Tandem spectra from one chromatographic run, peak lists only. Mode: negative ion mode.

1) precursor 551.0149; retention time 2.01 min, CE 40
(358.993, 17) / (300.996, 31) / (214.854, 100)
(76.991, 10) / (63.899, 8)

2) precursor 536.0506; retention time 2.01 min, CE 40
(428.654, 18) / (301.023, 28) / (300.980, 100)
(191.021, 17) / (111.009, 18) / (56.075, 14)

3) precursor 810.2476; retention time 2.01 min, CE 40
(687.924, 48) / (503.742, 44) / (396.838, 50)
(301.006, 100) / (300.970, 84) / (198.187, 46)

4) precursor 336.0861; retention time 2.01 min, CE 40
(305.256, 21) / (300.988, 77) / (296.033, 23)
(214.762, 100)

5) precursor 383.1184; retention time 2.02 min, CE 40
(383.124, 88) / (300.987, 100) / (231.957, 49)
(214.765, 87) / (80.102, 38)

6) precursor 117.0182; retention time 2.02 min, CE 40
(63.924, 100)

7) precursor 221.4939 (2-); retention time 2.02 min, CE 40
(407.411, 14) / (401.618, 13) / (300.984, 100)
(255.630, 14) / (206.024, 23) / (192.931, 52)
(174.919, 19) / (167.181, 14) / (113.002, 49)
(103.132, 13) / (101.024, 21) / (92.996, 57)
(62.521, 47) / (59.013, 26)

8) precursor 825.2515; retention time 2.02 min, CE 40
(604.205, 38) / (462.392, 39) / (300.991, 100)
(204.227, 29) / (117.955, 30) / (68.903, 34)

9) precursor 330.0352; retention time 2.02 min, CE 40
(300.996, 51) / (296.078, 24) / (294.075, 42)
(250.082, 29) / (238.084, 46) / (227.025, 100)
(221.056, 49) / (214.262, 73) / (207.040, 38)
(181.058, 94) / (167.044, 47) / (150.016, 71)
(128.035, 59) / (127.051, 24)

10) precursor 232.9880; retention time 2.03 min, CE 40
(232.988, 100) / (214.915, 12) / (188.998, 60)
(161.004, 12) / (160.894, 10) / (145.007, 77)
(115.902, 7) / (96.969, 10) / (96.959, 15)
(76.880, 7) / (60.947, 8) / (52.982, 8)

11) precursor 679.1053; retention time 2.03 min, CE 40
(662.009, 25) / (533.881, 23) / (328.063, 38)
(300.988, 44) / (217.876, 100)

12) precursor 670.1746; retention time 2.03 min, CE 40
(660.206, 15) / (517.077, 14) / (300.984, 34)
(282.828, 15) / (216.207, 31) / (216.181, 100)
(187.989, 17) / (142.936, 14)

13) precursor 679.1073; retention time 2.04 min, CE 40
(456.234, 23) / (424.139, 21) / (328.062, 39)
(301.017, 46) / (300.976, 100) / (247.252, 22)
(53.043, 18)

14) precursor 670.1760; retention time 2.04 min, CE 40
(555.838, 13) / (449.309, 12) / (300.982, 40)
(231.311, 10) / (214.415, 100) / (214.389, 51)
(85.786, 11) / (62.417, 23) / (50.325, 9)

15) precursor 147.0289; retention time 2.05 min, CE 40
(137.354, 53) / (122.453, 57) / (112.788, 55)
(80.429, 60) / (70.298, 63) / (62.411, 100)

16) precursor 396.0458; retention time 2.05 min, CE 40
(360.002, 15) / (350.041, 100) / (330.039, 26)
(328.060, 71) / (304.055, 20) / (294.076, 12)
(238.083, 21) / (199.016, 14) / (181.990, 20)
(181.061, 24) / (167.045, 17) / (160.008, 19)
(150.017, 13) / (128.035, 15)

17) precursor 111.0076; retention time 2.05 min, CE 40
(111.008, 100) / (52.486, 46)

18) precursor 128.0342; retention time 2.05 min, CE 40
(98.450, 100) / (84.560, 74) / (84.497, 75)
(82.354, 80) / (67.089, 74) / (62.384, 99)

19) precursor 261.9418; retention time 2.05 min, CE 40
(261.942, 50) / (245.120, 43) / (235.093, 42)
(216.947, 62) / (172.956, 61) / (128.035, 100)
(103.920, 55) / (96.959, 61)

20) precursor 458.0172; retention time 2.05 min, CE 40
(412.018, 27) / (366.009, 22) / (360.003, 27)
(318.724, 17) / (301.002, 27) / (300.958, 18)
(230.956, 19) / (220.962, 18) / (214.035, 33)
(213.995, 100) / (213.958, 24) / (115.149, 16)
(96.960, 17) / (86.949, 16)

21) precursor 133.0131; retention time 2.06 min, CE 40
(93.344, 69) / (78.658, 74) / (77.932, 72)
(77.189, 63) / (74.066, 71) / (62.402, 100)

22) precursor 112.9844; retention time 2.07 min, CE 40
(95.843, 49) / (93.567, 51) / (91.690, 62)
(86.573, 45) / (80.414, 42) / (62.411, 100)

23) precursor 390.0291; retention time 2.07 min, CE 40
(390.033, 11) / (344.024, 100) / (310.036, 34)
(301.008, 17) / (298.035, 41) / (286.286, 8)
(280.028, 10) / (215.778, 79) / (199.972, 9)
(183.994, 17) / (136.127, 8) / (86.970, 8)

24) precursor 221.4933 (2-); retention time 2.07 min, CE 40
(312.485, 20) / (309.631, 20) / (300.977, 100)
(192.928, 87) / (174.919, 31) / (133.851, 20)
(113.002, 69) / (92.995, 70) / (89.023, 19)
(85.029, 20) / (76.367, 19) / (75.008, 23)
(62.490, 38) / (59.013, 37)

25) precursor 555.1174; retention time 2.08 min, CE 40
(301.014, 49) / (300.972, 58) / (242.139, 26)
(219.170, 71) / (219.148, 65) / (213.004, 100)
(196.014, 27) / (87.008, 95) / (70.093, 23)

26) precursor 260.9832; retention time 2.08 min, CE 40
(260.980, 100) / (216.995, 61) / (181.053, 72)
(173.005, 93) / (163.041, 26) / (129.014, 72)
(126.949, 39) / (120.033, 21) / (119.050, 29)
(96.969, 45) / (78.958, 26)

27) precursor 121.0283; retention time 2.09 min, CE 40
(121.028, 100) / (107.229, 6) / (104.813, 6)
(98.720, 7) / (96.018, 7) / (82.206, 7)
(62.374, 8)

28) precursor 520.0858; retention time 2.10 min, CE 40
(392.709, 20) / (328.060, 29) / (301.007, 31)
(191.019, 100) / (125.838, 18) / (116.045, 21)
(111.009, 63) / (104.134, 20) / (80.057, 18)

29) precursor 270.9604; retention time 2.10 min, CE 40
(270.964, 25) / (213.002, 12) / (210.941, 12)
(193.059, 100) / (184.962, 36) / (171.078, 11)
(166.951, 41) / (163.000, 9) / (150.018, 15)
(128.035, 11) / (96.960, 9) / (92.995, 9)
(87.008, 40)

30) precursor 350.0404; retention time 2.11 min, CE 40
(350.039, 89) / (304.056, 35) / (217.985, 100)
(181.991, 29) / (160.008, 21) / (144.045, 22)
(128.035, 26) / (69.084, 13) / (58.938, 15)

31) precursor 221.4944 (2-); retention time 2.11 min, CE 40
(301.003, 50) / (215.807, 100) / (215.781, 57)
(206.024, 23) / (202.917, 19) / (192.931, 55)
(174.919, 33) / (156.992, 20) / (150.948, 22)
(113.002, 43) / (92.996, 68) / (85.029, 21)
(62.393, 25) / (59.013, 22)

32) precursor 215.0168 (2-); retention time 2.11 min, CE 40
(300.982, 28) / (221.528, 35) / (221.507, 37)
(218.183, 38) / (215.016, 25) / (170.902, 35)
(169.013, 35) / (147.029, 100) / (135.046, 24)
(129.019, 38) / (126.948, 43) / (126.913, 68)
(109.067, 29) / (87.008, 24)

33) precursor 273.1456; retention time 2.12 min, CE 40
(186.958, 100) / (168.947, 61) / (143.047, 62)
(136.985, 100) / (93.894, 43) / (87.008, 86)
(77.110, 49)

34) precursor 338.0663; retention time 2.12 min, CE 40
(300.990, 100) / (272.091, 63) / (180.078, 54)
(144.889, 47) / (128.035, 67) / (98.016, 57)

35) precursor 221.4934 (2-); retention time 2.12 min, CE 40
(300.993, 37) / (283.504, 21) / (217.990, 26)
(217.946, 23) / (206.022, 27) / (192.928, 100)
(174.920, 55) / (156.992, 29) / (130.833, 23)
(113.001, 48) / (101.024, 24) / (92.994, 99)
(85.029, 24) / (59.013, 42)

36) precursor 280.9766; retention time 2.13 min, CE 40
(234.983, 20) / (218.990, 8) / (213.001, 57)
(194.991, 23) / (190.995, 12) / (176.977, 45)
(176.904, 14) / (169.013, 12) / (151.002, 12)
(148.982, 13) / (127.002, 42) / (126.989, 17)
(87.008, 100) / (86.969, 16)

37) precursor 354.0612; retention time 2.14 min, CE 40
(354.062, 100) / (336.056, 15) / (300.989, 12)
(285.945, 7) / (225.021, 14) / (219.171, 9)
(219.151, 15) / (215.117, 28) / (215.083, 12)
(210.089, 7) / (181.030, 9) / (143.047, 22)
(128.036, 17) / (80.964, 32)

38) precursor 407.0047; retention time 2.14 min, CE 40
(325.052, 13) / (302.999, 26) / (300.993, 100)
(232.991, 34) / (198.984, 37) / (191.021, 17)
(189.000, 21) / (111.008, 10)

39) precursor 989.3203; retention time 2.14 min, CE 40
(300.985, 30) / (215.286, 100) / (213.614, 11)
(182.291, 11) / (69.271, 9) / (69.019, 10)

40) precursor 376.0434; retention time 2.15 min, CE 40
(300.988, 34) / (217.527, 100) / (133.197, 14)
(107.601, 15) / (98.484, 13) / (95.231, 13)
(90.352, 12) / (70.436, 13) / (62.375, 25)

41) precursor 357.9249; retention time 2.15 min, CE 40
(301.008, 98) / (300.976, 100) / (212.853, 46)
(183.995, 53) / (150.157, 55)

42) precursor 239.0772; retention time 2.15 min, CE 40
(215.021, 100) / (205.901, 10) / (195.029, 13)
(166.911, 18) / (96.959, 16) / (94.876, 10)
(72.992, 11)

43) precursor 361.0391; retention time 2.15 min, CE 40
(301.010, 83) / (300.969, 66) / (238.044, 25)
(191.021, 100) / (111.008, 39) / (58.016, 28)

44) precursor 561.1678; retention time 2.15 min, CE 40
(561.172, 41) / (442.060, 15) / (334.356, 15)
(300.984, 28) / (217.806, 100) / (99.859, 15)
(52.008, 16)

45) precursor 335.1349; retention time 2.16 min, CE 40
(335.136, 100) / (301.013, 49) / (300.969, 48)
(128.910, 11) / (59.013, 22)

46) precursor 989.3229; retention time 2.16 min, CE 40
(606.590, 17) / (559.258, 15) / (355.699, 20)
(300.985, 38) / (230.208, 13) / (217.109, 100)
(107.047, 17) / (74.997, 15)

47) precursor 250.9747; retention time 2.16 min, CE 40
(217.084, 44) / (191.019, 96) / (183.029, 46)
(111.008, 100) / (89.023, 100) / (87.008, 44)
(71.013, 32) / (59.013, 69)

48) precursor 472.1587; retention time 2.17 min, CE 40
(301.003, 100) / (132.878, 29) / (101.997, 23)
(59.059, 21)

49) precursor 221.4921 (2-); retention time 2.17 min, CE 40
(300.998, 29) / (217.999, 26) / (217.950, 36)
(206.023, 27) / (203.057, 25) / (192.931, 78)
(174.919, 35) / (156.992, 26) / (113.002, 72)
(101.024, 26) / (92.995, 100) / (85.029, 24)
(71.013, 27) / (59.013, 30)

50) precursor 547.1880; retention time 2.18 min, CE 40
(447.223, 9) / (313.067, 7) / (300.980, 29)
(214.155, 18) / (214.130, 100) / (151.062, 14)

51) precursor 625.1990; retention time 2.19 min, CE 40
(417.713, 12) / (301.002, 25) / (215.852, 22)
(215.825, 100) / (102.922, 12)

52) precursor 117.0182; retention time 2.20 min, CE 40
(73.241, 87) / (63.963, 95) / (62.359, 100)

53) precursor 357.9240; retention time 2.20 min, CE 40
(307.023, 33) / (301.011, 85) / (300.969, 100)
(245.951, 33) / (242.110, 30) / (161.963, 60)

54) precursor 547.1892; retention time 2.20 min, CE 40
(547.197, 28) / (429.509, 7) / (354.930, 7)
(300.985, 28) / (256.731, 7) / (238.918, 6)
(214.137, 100) / (214.116, 8) / (151.062, 15)

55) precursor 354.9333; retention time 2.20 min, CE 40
(354.937, 59) / (300.989, 38) / (250.925, 76)
(215.130, 49) / (215.094, 100) / (139.021, 24)
(118.901, 25) / (103.981, 28) / (99.925, 31)
(96.959, 25) / (88.932, 24) / (87.008, 26)
(82.886, 25)

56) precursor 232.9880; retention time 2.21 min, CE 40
(232.988, 100) / (216.195, 33) / (214.916, 8)
(188.998, 57) / (164.929, 4) / (161.004, 8)
(145.008, 76) / (96.969, 4) / (96.960, 5)
(94.993, 4)

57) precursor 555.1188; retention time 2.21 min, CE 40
(467.007, 17) / (451.111, 15) / (302.186, 18)
(300.978, 68) / (213.001, 100) / (188.949, 14)
(169.015, 17) / (131.903, 18) / (87.009, 83)

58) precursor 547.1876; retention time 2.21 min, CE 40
(547.191, 100) / (300.996, 66) / (250.925, 28)
(169.162, 22) / (151.062, 40) / (59.013, 19)

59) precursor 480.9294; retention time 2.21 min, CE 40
(480.932, 22) / (300.983, 44) / (250.929, 24)
(217.195, 100) / (217.170, 43) / (184.904, 18)
(168.206, 19) / (158.939, 29) / (130.977, 17)

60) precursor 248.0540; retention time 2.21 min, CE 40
(219.930, 23) / (217.191, 36) / (217.151, 27)
(201.959, 22) / (180.066, 100) / (163.041, 30)
(153.030, 21) / (138.892, 20) / (128.035, 40)
(96.960, 46) / (77.106, 21) / (56.944, 20)
(51.902, 20)

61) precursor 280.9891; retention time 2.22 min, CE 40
(280.990, 39) / (234.983, 21) / (214.099, 12)
(214.073, 17) / (213.001, 54) / (194.990, 23)
(176.977, 50) / (169.011, 15) / (151.000, 18)
(148.983, 15) / (127.001, 46) / (126.989, 19)
(87.008, 100) / (86.969, 15)

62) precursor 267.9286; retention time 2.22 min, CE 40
(200.951, 76) / (156.960, 100) / (117.019, 78)
(103.118, 55) / (79.091, 49)

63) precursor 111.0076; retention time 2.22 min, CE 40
(111.009, 100) / (77.206, 30) / (62.346, 39)

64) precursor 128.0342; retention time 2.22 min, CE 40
(117.056, 68) / (109.208, 67) / (105.036, 66)
(95.070, 65) / (94.363, 75) / (62.382, 100)

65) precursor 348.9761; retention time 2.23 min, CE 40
(302.975, 59) / (280.993, 92) / (251.195, 21)
(244.909, 24) / (234.986, 41) / (220.983, 93)
(191.022, 29) / (176.978, 48) / (148.983, 47)
(127.000, 28) / (126.989, 30) / (87.007, 100)

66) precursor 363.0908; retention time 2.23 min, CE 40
(301.022, 36) / (300.985, 98) / (295.108, 100)
(201.889, 35) / (98.046, 33) / (59.080, 32)
(59.013, 51) / (56.993, 31)

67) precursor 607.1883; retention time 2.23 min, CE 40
(536.617, 32) / (300.975, 100) / (219.170, 54)
(219.151, 68) / (219.131, 36)

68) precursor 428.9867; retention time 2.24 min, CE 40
(428.989, 18) / (410.983, 30) / (338.998, 35)
(300.976, 27) / (232.991, 33) / (219.174, 32)
(219.152, 30) / (214.255, 100) / (214.218, 29)
(214.187, 20) / (198.985, 18) / (191.020, 16)
(188.999, 15) / (111.009, 22)

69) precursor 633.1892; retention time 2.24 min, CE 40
(370.649, 47) / (301.019, 48) / (300.973, 100)
(225.701, 42) / (221.538, 63) / (221.518, 63)
(127.061, 35) / (96.715, 34) / (77.606, 33)
(69.838, 37) / (66.235, 39)

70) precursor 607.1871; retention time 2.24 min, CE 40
(500.661, 7) / (391.959, 8) / (353.057, 7)
(341.216, 7) / (300.976, 21) / (214.069, 100)
(214.049, 8)

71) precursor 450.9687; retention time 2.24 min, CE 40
(300.988, 29) / (214.164, 100) / (159.043, 6)
(104.056, 6) / (53.970, 5)

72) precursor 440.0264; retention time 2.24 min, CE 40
(301.005, 100) / (236.212, 33) / (211.905, 35)
(171.947, 44)

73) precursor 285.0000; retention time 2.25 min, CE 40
(221.533, 78) / (221.511, 76) / (216.336, 30)
(216.301, 100) / (214.736, 35) / (170.671, 34)
(88.463, 35) / (64.964, 29) / (58.914, 30)
(56.549, 33)

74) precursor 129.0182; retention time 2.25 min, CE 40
(115.793, 83) / (114.461, 90) / (73.890, 85)
(72.285, 100) / (62.324, 80) / (59.936, 71)
(54.932, 79)

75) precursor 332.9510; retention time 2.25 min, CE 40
(332.952, 47) / (301.003, 50) / (288.922, 9)
(270.960, 11) / (228.942, 55) / (213.003, 10)
(191.021, 31) / (158.936, 13) / (158.914, 14)
(156.959, 22) / (127.002, 11) / (111.009, 30)
(96.959, 49) / (87.008, 100)

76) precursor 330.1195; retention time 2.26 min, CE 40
(330.123, 22) / (312.113, 50) / (300.991, 39)
(281.342, 24) / (150.057, 100) / (57.019, 22)
(54.974, 22)

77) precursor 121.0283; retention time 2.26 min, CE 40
(121.028, 100) / (116.330, 6) / (110.476, 6)
(102.960, 6) / (91.970, 6) / (79.191, 5)
(76.545, 6) / (73.214, 5) / (72.856, 5)
(64.679, 5) / (62.372, 7) / (59.632, 6)
(52.678, 5)

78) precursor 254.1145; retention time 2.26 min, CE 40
(254.117, 57) / (244.979, 37) / (217.010, 100)
(216.971, 45) / (183.993, 44)

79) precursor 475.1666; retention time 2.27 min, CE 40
(429.164, 30) / (383.911, 20) / (330.259, 18)
(300.987, 34) / (213.912, 38) / (213.868, 100)
(213.831, 30) / (76.884, 17) / (74.936, 17)

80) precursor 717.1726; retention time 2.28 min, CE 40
(684.812, 13) / (434.060, 15) / (301.013, 15)
(300.979, 28) / (263.153, 12) / (216.895, 100)

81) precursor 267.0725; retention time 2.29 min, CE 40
(267.071, 100) / (135.031, 31) / (113.024, 33)
(85.029, 20) / (71.013, 30)

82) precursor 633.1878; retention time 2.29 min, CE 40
(300.990, 36) / (216.906, 100) / (216.881, 33)
(148.022, 17) / (127.004, 14) / (122.011, 14)
(75.897, 15) / (53.956, 16)

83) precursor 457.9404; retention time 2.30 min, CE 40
(323.959, 100) / (300.998, 61) / (212.987, 88)
(126.101, 45) / (62.998, 52) / (57.046, 42)

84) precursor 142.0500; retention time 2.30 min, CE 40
(125.105, 81) / (99.264, 100) / (90.610, 80)
(78.986, 81)

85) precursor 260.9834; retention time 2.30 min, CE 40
(260.985, 69) / (216.995, 47) / (216.831, 100)
(188.999, 23) / (181.052, 21) / (173.004, 52)
(170.940, 13) / (150.086, 12) / (129.014, 46)
(126.949, 20) / (124.143, 12) / (96.969, 19)
(87.008, 17) / (78.958, 26)

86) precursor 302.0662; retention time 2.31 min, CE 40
(241.077, 11) / (215.829, 100) / (65.907, 12)

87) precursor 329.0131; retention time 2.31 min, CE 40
(301.003, 59) / (225.108, 28) / (191.021, 100)
(167.035, 34) / (152.012, 26) / (111.009, 85)
(101.024, 41) / (59.013, 59)

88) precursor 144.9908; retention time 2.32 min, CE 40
(99.047, 70) / (79.989, 84) / (62.401, 100)
(59.490, 65) / (53.383, 62)

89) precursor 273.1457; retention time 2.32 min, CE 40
(204.973, 64) / (186.957, 59) / (136.985, 100)
(87.008, 65) / (86.969, 46) / (73.038, 47)

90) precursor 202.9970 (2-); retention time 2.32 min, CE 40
(301.008, 23) / (300.011, 19) / (217.342, 27)
(217.316, 100) / (202.999, 32) / (192.930, 63)
(157.000, 23) / (156.956, 34) / (142.966, 26)
(139.002, 45) / (128.435, 18) / (103.755, 19)
(97.029, 32) / (75.004, 21)

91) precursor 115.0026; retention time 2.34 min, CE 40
(84.539, 99) / (82.247, 100) / (71.717, 82)
(62.347, 94) / (52.104, 82)

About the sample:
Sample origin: Triticum aestivum
Instrument: Thermo Q Exactive HF-X Orbitrap
Strain: Zhengmai 7698
Method: negative polarity, C18
Material: grain
Extract: 80% methanol
Sample: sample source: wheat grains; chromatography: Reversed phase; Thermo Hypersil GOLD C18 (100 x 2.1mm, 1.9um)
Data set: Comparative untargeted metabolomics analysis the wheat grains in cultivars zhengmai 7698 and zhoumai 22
